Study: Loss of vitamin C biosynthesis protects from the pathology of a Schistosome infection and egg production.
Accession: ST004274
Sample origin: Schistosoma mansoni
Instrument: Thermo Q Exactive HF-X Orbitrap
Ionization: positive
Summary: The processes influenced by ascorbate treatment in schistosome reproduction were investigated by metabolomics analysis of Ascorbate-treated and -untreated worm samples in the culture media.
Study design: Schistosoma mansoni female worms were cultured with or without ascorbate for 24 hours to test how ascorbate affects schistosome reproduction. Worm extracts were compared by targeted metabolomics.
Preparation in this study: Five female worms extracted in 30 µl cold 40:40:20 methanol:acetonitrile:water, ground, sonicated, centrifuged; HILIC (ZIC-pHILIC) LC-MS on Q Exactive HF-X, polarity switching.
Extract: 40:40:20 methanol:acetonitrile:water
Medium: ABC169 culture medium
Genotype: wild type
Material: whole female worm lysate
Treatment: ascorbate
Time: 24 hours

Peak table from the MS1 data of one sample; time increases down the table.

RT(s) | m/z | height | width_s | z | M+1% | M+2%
485 | 314.074 | 1.0e6 | 9 | - | - | -
485 | 531.135 | 8.1e5 | 7 | - | - | -
485 | 201.086 | 7.2e5 | 10 | - | - | -
485 | 125.000 | 6.2e5 | 8 | - | - | -
485 | 349.067 | 5.6e5 | 8 | - | - | -
485 | 717.113 | 5.1e5 | 9 | - | - | -
485 | 712.167 | 4.2e5 | 9 | - | - | -
485 | 114.055 | 3.6e5 | 8 | - | - | -
485 | 202.071 | 3.4e5 | 9 | - | - | -
485 | 392.033 | 3.0e5 | 9 | - | - | -
485 | 402.179 | 2.8e5 | 16 | - | - | -
485 | 553.116 | 2.7e5 | 6 | - | - | -
485 | 160.079 | 2.4e5 | 11 | - | - | -
485 | 185.070 | 2.0e5 | 14 | - | - | -
485 | 70.066 | 1.5e5 | 19 | - | - | -
485 | 448.028 | 1.5e5 | 7 | - | - | -
485 | 212.151 | 1.3e5 | 22 | - | - | -
485 | 295.102 | 1.2e5 | 38 | - | - | -
486 | 386.025 | 8.8e5 | 10 | - | - | -
486 | 695.131 | 7.3e5 | 8 | 1 | 23 | -
486 | 184.058 | 3.1e5 | 6 | - | - | -
486 | 666.130 | 3.1e5 | 7 | - | - | -
486 | 87.016 | 2.5e5 | 10 | - | - | -
486 | 406.130 | 2.0e5 | 24 | - | - | -
486 | 213.086 | 1.6e5 | 6 | - | - | -
486 | 110.060 | 1.6e5 | 14 | - | - | -
486 | 548.170 | 1.6e5 | 9 | - | - | -
486 | 87.017 | 1.4e5 | 15 | - | - | -
486 | 300.471 | 1.4e5 | 17 | - | - | -
486 | 808.583 | 1.2e5 | 16 | - | - | -
486 | 230.149 | 1.1e5 | 19 | - | - | -
486 | 74.024 | 1.1e5 | 7 | - | - | -
486 | 173.092 | 1.0e5 | 8 | - | - | -
486 | 252.107 | 7.9e4 | 6 | - | - | -
488 | 308.080 | 3.7e5 | 5 | - | - | -
488 | 309.128 | 3.2e5 | 11 | - | - | -
488 | 734.149 | 2.0e5 | 14 | - | - | -
488 | 182.081 | 1.6e5 | 13 | - | - | -
488 | 452.043 | 1.6e5 | 9 | - | - | -
488 | 81.033 | 1.1e5 | 8 | - | - | -
